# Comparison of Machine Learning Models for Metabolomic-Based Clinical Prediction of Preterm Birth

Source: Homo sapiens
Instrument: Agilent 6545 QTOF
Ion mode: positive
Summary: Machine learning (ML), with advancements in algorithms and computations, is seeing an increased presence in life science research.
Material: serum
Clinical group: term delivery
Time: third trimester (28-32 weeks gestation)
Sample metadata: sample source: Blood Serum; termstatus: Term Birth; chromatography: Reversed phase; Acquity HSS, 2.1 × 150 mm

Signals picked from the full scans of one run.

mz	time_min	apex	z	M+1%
166.085	1.24	9.6e2	-	-
217.103	1.24	8.7e2	-	-
215.139	1.24	7.0e2	-	-
196.096	1.24	6.9e2	-	-
213.037	1.24	6.9e2	-	-
298.177	1.24	6.8e2	-	-
172.040	1.24	6.7e2	-	-
143.032	1.24	6.6e2	-	-
299.195	1.24	6.5e2	-	-
307.185	1.24	6.4e2	-	-
233.033	1.24	6.3e2	-	-
130.526	1.24	6.2e2	-	-
122.096	1.24	6.2e2	-	-
326.242	1.24	5.4e2	-	-
244.123	1.24	5.1e2	-	-
200.090	1.24	4.9e2	-	-
89.070	1.24	4.9e2	-	-
98.096	1.24	4.6e2	-	-
214.108	1.24	4.6e2	-	-
318.118	1.24	4.3e2	-	-
226.068	1.24	4.3e2	-	-
411.182	1.24	4.0e2	-	-
381.137	1.24	4.0e2	-	-
176.128	1.24	4.0e2	-	-
140.143	1.24	4.0e2	-	-
388.229	1.24	3.9e2	-	-
234.133	1.24	3.8e2	-	-
200.128	1.24	3.8e2	-	-
162.076	1.24	3.5e2	-	-
342.041	1.24	3.3e2	-	-
258.170	1.24	3.3e2	-	-
288.105	1.24	3.1e2	-	-
357.165	1.24	3.1e2	-	-
126.066	1.24	2.9e2	-	-
215.016	1.24	1.5e3	-	-
160.106	1.24	1.4e3	-	-
287.651	1.24	1.1e3	-	-
174.992	1.24	1.0e3	-	-
110.059	1.24	8.2e2	-	-
100.076	1.24	7.8e2	-	-
138.091	1.24	7.5e2	-	-
204.124	1.24	6.2e2	-	-
212.128	1.24	5.4e2	-	-
146.118	1.24	5.3e2	-	-
114.531	1.24	5.1e2	-	-
204.159	1.24	4.7e2	-	-
230.113	1.24	4.3e2	-	-
246.169	1.24	4.2e2	-	-
115.075	1.24	4.2e2	-	-
244.154	1.24	4.0e2	-	-
233.981	1.24	3.9e2	-	-
116.528	1.24	3.7e2	-	-
232.154	1.24	3.5e2	-	-
259.129	1.24	3.3e2	-	-
269.086	1.24	3.0e2	-	-
269.185	1.25	1.4e3	-	-
337.146	1.25	1.3e3	-	-
260.043	1.25	6.8e2	-	-
209.089	1.25	5.9e2	-	-
327.190	1.25	5.0e2	-	-
170.117	1.25	4.9e2	-	-
154.085	1.25	4.8e2	-	-
242.100	1.25	4.0e2	-	-
153.013	1.25	3.7e2	-	-
232.087	1.25	3.4e2	-	-
152.107	1.25	3.3e2	-	-
217.068	1.25	1.3e3	-	-
117.054	1.25	5.6e2	-	-
240.122	1.25	2.9e2	-	-
305.120	1.26	8.0e2	-	-
174.014	1.26	4.3e2	-	-
233.099	1.26	1.0e3	-	-
219.017	1.26	7.4e2	-	-
107.523	1.26	4.0e2	-	-
273.094	1.26	3.5e2	-	-
212.089	1.27	1.5e3	-	-
240.084	1.27	9.9e2	-	-
176.066	1.27	8.9e2	-	-
186.074	1.27	8.1e2	-	-
243.083	1.27	7.4e2	-	-
365.140	1.27	7.2e2	-	-
264.113	1.27	3.9e2	-	-
214.068	1.27	1.3e3	-	-
311.065	1.27	3.0e2	-	-
262.096	1.29	8.1e2	-	-
149.012	1.29	3.0e2	-	-
259.078	1.29	2.9e2	-	-
195.074	1.29	2.9e2	-	-
210.074	1.29	2.8e2	-	-
115.964	1.29	2.7e2	-	-
201.073	1.30	9.4e2	-	-
275.110	1.30	7.0e2	-	-
174.081	1.30	4.0e2	-	-
284.109	1.30	3.0e2	-	-
161.030	1.31	3.3e2	-	-
188.000	1.31	7.7e2	-	-
203.089	1.32	1.6e3	-	-
215.089	1.32	5.3e2	-	-
168.063	1.32	5.0e2	-	-
176.029	1.32	4.8e2	-	-
114.025	1.32	4.1e2	-	-
199.058	1.32	1.2e3	-	-
215.070	1.34	5.2e2	-	-
249.028	1.35	6.4e2	-	-
104.039	1.35	4.6e2	-	-
85.498	1.36	6.7e2	-	-
162.998	1.36	3.4e2	-	-
203.139	1.36	6.9e2	-	-
163.048	1.38	5.0e2	-	-
131.929	1.38	4.7e2	-	-
90.091	1.38	3.3e2	-	-
129.959	1.38	2.9e2	-	-
127.072	1.39	3.3e2	-	-
114.966	1.39	2.7e2	-	-
337.041	1.39	7.0e2	-	-
146.974	1.39	4.1e2	-	-
77.513	1.40	6.6e2	-	-
235.048	1.40	3.4e2	-	-
149.019	1.41	1.1e3	-	-
97.969	1.41	3.2e2	-	-
156.036	1.42	5.8e2	-	-
161.029	1.43	3.2e2	-	-
98.984	1.43	4.0e2	-	-
244.994	1.44	1.2e3	-	-
98.060	1.44	4.1e2	-	-
83.020	1.44	4.0e2	-	-
95.026	1.44	3.5e2	-	-
113.030	1.45	3.7e2	-	-
193.997	1.45	1.3e3	-	-
258.109	1.45	2.7e2	-	-
138.053	1.46	1.1e3	-	-
178.010	1.46	4.8e2	-	-
81.010	1.46	4.4e2	-	-
86.060	1.47	5.8e2	-	-
90.091	1.47	2.9e2	-	-
105.935	1.48	4.8e2	-	-
163.018	1.48	3.8e2	-	-
161.029	1.50	3.6e2	-	-
107.951	1.50	1.0e3	-	-
191.972	1.50	8.0e2	-	-
87.020	1.50	6.5e2	-	-
78.529	1.50	3.7e2	-	-
72.937	1.51	9.6e2	-	-
82.021	1.51	3.2e2	-	-
106.943	1.51	2.8e2	-	-
111.968	1.52	4.5e2	-	-
139.963	1.52	3.5e2	-	-
128.071	1.53	3.6e2	-	-
131.930	1.53	3.3e2	-	-
155.082	1.53	6.6e2	-	-
155.030	1.53	5.7e2	-	-
129.959	1.54	3.3e2	-	-
137.019	1.55	6.1e2	-	-
134.118	1.55	5.3e2	-	-
182.985	1.55	8.2e2	-	-
223.048	1.55	3.2e2	-	-
286.044	1.56	6.6e2	-	-
198.989	1.56	6.5e2	-	-
97.969	1.57	4.6e2	-	-
198.148	1.58	3.2e2	-	-
115.964	1.58	4.9e2	-	-
202.180	1.59	1.5e3	-	-
158.154	1.59	8.2e2	-	-
78.529	1.60	2.8e2	-	-
181.026	1.61	6.9e2	-	-
323.064	1.61	4.6e2	-	-
175.060	1.61	1.5e3	-	-
280.092	1.61	3.5e2	-	-
146.118	1.61	3.1e2	-	-
162.036	1.62	1.0e3	-	-
116.013	1.62	4.6e2	-	-
172.097	1.62	1.2e3	-	-
237.035	1.62	8.4e2	-	-
184.061	1.62	3.4e2	-	-
206.042	1.63	3.5e2	-	-
136.526	1.63	3.1e2	-	-
293.146	1.63	7.1e2	-	-
101.949	1.63	3.8e2	-	-
215.089	1.63	3.4e2	-	-
149.018	1.64	7.9e2	-	-
142.961	1.64	2.9e2	-	-
179.079	1.65	4.6e2	-	-
269.185	1.66	4.0e2	-	-
154.047	1.66	2.6e2	-	-
88.075	1.67	4.1e2	-	-
114.966	1.67	3.0e2	-	-
165.063	1.68	3.7e2	-	-
91.006	1.68	2.8e2	-	-
166.048	1.68	2.6e2	-	-
235.049	1.69	1.0e3	-	-
151.096	1.69	7.8e2	-	-
141.072	1.70	3.3e2	-	-
63.004	1.70	2.8e2	-	-
102.001	1.72	3.9e2	-	-
88.952	1.72	2.9e2	-	-
133.052	1.73	4.0e2	-	-
107.542	1.73	3.4e2	-	-
155.068	1.74	6.6e2	-	-
133.105	1.75	1.3e3	-	-
201.073	1.75	4.5e2	-	-
